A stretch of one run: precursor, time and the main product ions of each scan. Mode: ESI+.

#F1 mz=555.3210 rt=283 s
peaks = [(89.0600, 194), (97.0653, 299), (99.0430, 253), (101.0617, 202), (103.0767, 179), (107.0836, 191), (133.0836, 206), (141.0921, 233), (149.0896, 179), (153.0919, 315), (158.0948, 187), (171.0700, 187), (177.1140, 381), (207.1381, 187), (209.1545, 241), (395.2030, 284), (521.3482, 393), (535.3126, 191), (552.3196, 191), (553.2726, 191), (553.3250, 291), (555.3292, 999)]

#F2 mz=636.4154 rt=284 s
peaks = [(133.0872, 603), (173.1013, 148), (173.1180, 208), (177.1112, 155), (189.1120, 191), (335.1771, 132), (337.1974, 175), (345.2419, 139), (353.2043, 125), (373.1984, 132), (419.2405, 260), (455.2773, 132), (461.2488, 208), (497.2198, 119), (516.2507, 119), (523.3209, 135), (561.3707, 125), (593.3453, 119), (633.3585, 999), (634.3014, 185), (634.3633, 504), (634.4214, 218)]

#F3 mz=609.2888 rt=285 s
peaks = [(89.0608, 418), (97.0630, 192), (115.0735, 129), (133.0876, 323), (146.0934, 111), (153.0866, 122), (155.1094, 118), (173.1160, 203), (177.1127, 249), (189.1089, 165), (207.0961, 120), (228.1449, 136), (232.1254, 129), (269.1459, 111), (335.1865, 111), (370.7198, 122), (423.2112, 118), (530.9617, 124), (553.3276, 111), (606.3676, 477), (607.3480, 524), (609.2852, 999)]

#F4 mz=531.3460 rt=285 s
peaks = [(80.0533, 317), (87.0433, 317), (95.0849, 327), (99.0811, 541), (139.0084, 327), (155.0832, 364), (155.1120, 345), (184.0702, 364), (251.1232, 336), (282.1293, 336), (300.1890, 355), (391.2119, 513), (422.2564, 513), (434.2726, 355), (493.2812, 345), (494.2816, 420), (513.2735, 467), (515.3669, 327), (528.9822, 541), (529.2871, 990), (529.3184, 999), (529.3605, 971)]

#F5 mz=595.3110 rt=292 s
peaks = [(89.0590, 96), (101.0604, 98), (102.0705, 160), (115.0728, 235), (117.0893, 116), (133.0854, 265), (143.1086, 98), (146.0933, 98), (195.1210, 137), (209.0830, 141), (209.1180, 98), (293.1773, 109), (395.1714, 94), (409.2124, 175), (415.2403, 94), (451.2506, 118), (580.3219, 105), (591.4099, 96), (592.3386, 139), (593.2629, 175), (593.3163, 344), (595.3084, 999)]

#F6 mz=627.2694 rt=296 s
peaks = [(89.0589, 236), (95.0486, 136), (99.0752, 113), (103.0722, 130), (124.0817, 173), (133.0844, 379), (133.1026, 111), (166.0952, 107), (177.1137, 379), (179.1021, 119), (227.0626, 141), (228.1348, 113), (367.2168, 126), (623.3004, 124), (624.0287, 999), (624.1164, 115), (624.3034, 759), (624.3693, 200), (625.0331, 130), (625.3062, 530), (625.3665, 185), (627.2621, 430)]

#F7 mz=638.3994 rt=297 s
peaks = [(81.0706, 154), (87.0432, 220), (89.0588, 435), (101.0592, 205), (115.0771, 147), (117.0896, 264), (133.0851, 594), (146.0935, 151), (151.0851, 149), (173.1162, 352), (177.1096, 276), (202.1199, 257), (224.1286, 142), (227.1323, 193), (239.1388, 159), (323.1969, 159), (623.3508, 166), (635.3717, 909), (635.4270, 999), (636.0474, 159), (636.3824, 823), (636.7342, 249)]

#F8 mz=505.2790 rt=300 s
peaks = [(89.0556, 78), (127.1070, 115), (133.0847, 125), (177.0916, 78), (191.1012, 78), (247.0828, 86), (291.2047, 115), (317.1736, 999), (318.1733, 150), (321.1662, 80), (326.2713, 135), (345.2035, 100), (369.7451, 103), (393.2437, 88), (481.2682, 80), (485.3291, 92), (489.3187, 109), (489.3657, 82), (502.2872, 121), (502.3405, 88), (503.3496, 886), (505.2720, 659)]

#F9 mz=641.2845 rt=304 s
peaks = [(89.0587, 159), (115.0749, 95), (131.0691, 89), (133.0877, 139), (147.0999, 91), (197.1293, 75), (213.1258, 88), (227.0564, 243), (227.1260, 399), (245.0726, 167), (246.0697, 86), (263.0800, 180), (273.1072, 106), (415.1619, 99), (453.1799, 352), (454.1850, 164), (471.1897, 166), (607.3243, 86), (638.3527, 76), (638.4016, 125), (639.3609, 180), (641.2814, 999)]

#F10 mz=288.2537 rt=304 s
peaks = [(83.0874, 58), (88.0821, 58), (93.0678, 74), (95.0967, 87), (106.0869, 999), (135.1176, 119), (150.1329, 77), (175.1148, 74), (176.1185, 61), (187.1117, 66), (191.1033, 66), (197.0509, 79), (199.1081, 71), (205.1970, 108), (215.1791, 74), (227.1079, 82), (227.1990, 182), (239.1429, 63), (245.1953, 90), (269.2206, 61), (270.2458, 124), (288.2503, 611)]

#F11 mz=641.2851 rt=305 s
peaks = [(87.0442, 70), (89.0615, 113), (93.0612, 63), (133.0854, 299), (205.1091, 63), (213.1127, 67), (227.0595, 85), (227.1268, 271), (228.0667, 81), (245.0710, 320), (263.0810, 154), (285.0988, 97), (375.2295, 69), (453.1831, 274), (471.1888, 132), (472.1898, 73), (479.2766, 81), (638.3717, 113), (638.8619, 68), (639.3554, 132), (639.4059, 128), (641.2855, 999)]

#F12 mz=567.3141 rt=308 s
peaks = [(89.0548, 124), (99.0797, 118), (133.0864, 366), (173.1140, 108), (177.1165, 118), (199.1263, 106), (221.1373, 165), (369.2431, 134), (378.2271, 188), (379.2031, 126), (403.2403, 116), (408.2086, 116), (409.2166, 118), (505.3242, 108), (507.3130, 106), (523.2797, 173), (549.3444, 106), (564.3566, 353), (565.2963, 410), (565.3347, 335), (565.3665, 330), (567.3196, 999)]
